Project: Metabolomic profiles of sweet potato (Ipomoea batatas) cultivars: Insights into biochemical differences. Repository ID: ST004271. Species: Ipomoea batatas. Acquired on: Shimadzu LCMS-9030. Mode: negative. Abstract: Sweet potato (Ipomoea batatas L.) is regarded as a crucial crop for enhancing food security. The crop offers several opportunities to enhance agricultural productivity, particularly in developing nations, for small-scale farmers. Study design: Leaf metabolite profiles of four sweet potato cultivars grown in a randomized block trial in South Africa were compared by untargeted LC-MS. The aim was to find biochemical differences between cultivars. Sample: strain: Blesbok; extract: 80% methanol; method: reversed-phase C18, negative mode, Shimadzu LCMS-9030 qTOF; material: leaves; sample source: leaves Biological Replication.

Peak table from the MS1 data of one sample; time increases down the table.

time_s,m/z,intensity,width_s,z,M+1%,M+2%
455,482.5940,2.0e3,10,-,-,-
455,481.6402,1.9e3,4,3,141,-
455,445.5268,1.2e3,2,-,-,-
455,691.2609,1.0e3,6,-,-,-
455,560.1800,9.8e2,6,-,-,-
455,482.7500,2.4e3,10,-,-,-
455,482.1840,2.4e3,5,-,-,-
455,445.7435,2.0e3,1,-,-,-
455,481.4618,1.8e3,2,-,-,-
455,555.9253,1.3e3,3,-,-,-
456,481.9221,3.1e3,8,-,-,-
456,556.4037,3.0e3,6,-,-,-
456,555.5306,2.6e3,12,-,-,-
456,555.0961,2.6e3,2,2,66,-
456,482.0481,2.2e3,8,-,-,-
456,482.1532,2.1e3,3,3,66,-
456,481.4923,1.4e3,6,-,-,-
456,482.0258,2.0e3,6,3,118,-
456,481.4791,1.5e3,11,-,-,-
456,625.2754,1.0e3,15,-,-,-
456,482.4122,3.5e3,10,-,-,-
456,482.7231,2.7e3,9,-,-,-
456,555.5420,2.5e3,1,-,-,-
456,482.6748,2.2e3,10,-,-,-
456,482.7028,2.0e3,12,-,-,-
456,445.4664,1.8e3,1,-,-,-
456,557.1937,1.5e3,3,-,-,-
456,582.3345,1.0e3,4,-,-,-
456,564.1806,3.6e3,6,1,45,-
456,481.9483,2.1e3,10,-,-,-
456,482.8872,1.9e3,10,-,-,-
456,545.2800,1.5e3,1,-,-,-
456,556.5739,1.1e3,3,-,-,-
456,617.2336,2.8e3,7,1,26,-
456,481.5841,2.2e3,8,-,-,-
456,556.4466,2.1e3,4,-,-,-
456,482.6461,2.0e3,12,-,-,-
456,482.9529,1.6e3,7,-,-,-
456,521.1625,1.4e3,8,-,-,-
456,555.4839,1.3e3,6,-,-,-
457,481.5406,3.0e3,8,-,-,-
457,481.8021,2.9e3,8,-,-,-
457,642.3971,2.3e3,6,1,58,-
457,482.8558,1.8e3,10,-,-,-
457,427.1646,1.5e3,7,-,-,-
457,446.1067,1.0e3,3,-,-,-
457,579.1894,3.2e3,9,1,49,-
457,556.1296,2.8e3,2,-,-,-
457,481.7215,2.6e3,8,-,-,-
457,279.2331,2.4e3,6,-,-,-
457,408.1617,1.5e3,10,-,-,-
457,447.1060,9.0e2,2,-,-,-
457,556.1156,1.8e3,2,-,-,-
457,545.2891,1.5e3,3,-,-,-
457,130.9438,1.3e3,14,-,-,-
457,483.0322,1.1e3,3,-,-,-
457,445.7090,1.1e3,2,-,-,-
457,715.3723,2.6e3,7,1,45,-
457,482.1051,1.8e3,7,-,-,-
457,483.0615,1.2e3,3,-,-,-
457,963.6771,9.9e2,2,-,-,-
457,929.5160,9.6e2,5,-,-,-
458,481.0998,2.0e3,1,-,-,-
458,685.2217,9.5e2,9,-,-,-
458,479.2454,1.1e3,6,-,-,-
458,651.2474,1.1e3,7,1,57,-
458,555.6810,2.1e3,2,-,-,-
458,483.6784,1.7e3,7,-,-,-
458,445.3370,1.4e3,5,-,-,-
458,483.0932,1.2e3,11,-,-,-
458,481.8181,1.1e3,3,-,-,-
458,557.1857,1.1e3,3,-,-,-
458,485.1275,1.1e3,3,-,-,-
458,446.0615,1.1e3,2,-,-,-
458,555.7739,1.0e3,3,-,-,-
459,483.4947,1.1e3,2,-,-,-
459,556.2301,9.5e2,1,-,-,-
459,481.1383,2.0e3,2,-,-,-
459,483.8120,1.9e3,4,3,96,-
459,483.6055,1.8e3,1,-,-,-
459,482.1699,1.1e3,5,-,-,-
459,483.6522,1.8e3,6,-,-,-
459,555.9935,1.7e3,5,-,-,-
459,556.0260,1.2e3,2,-,-,-
459,445.6866,1.1e3,2,-,-,-
459,556.4644,1.1e3,2,-,-,-
459,481.1746,2.6e3,2,-,-,-
459,602.1616,2.2e3,8,-,-,-
459,481.8983,1.5e3,3,-,-,-
459,557.1912,1.4e3,1,-,-,-
459,484.4401,1.3e3,6,-,-,-
459,555.8213,1.2e3,1,-,-,-
459,484.6637,1.2e3,6,-,-,-
459,576.1812,9.3e2,8,-,-,-
459,483.8573,1.5e3,1,-,-,-
459,555.3993,1.4e3,8,-,-,-
459,484.0120,9.1e2,9,-,-,-
460,556.1607,2.5e3,2,-,-,-
460,484.1819,1.8e3,4,3,64,-
460,566.1961,1.4e3,4,-,-,-
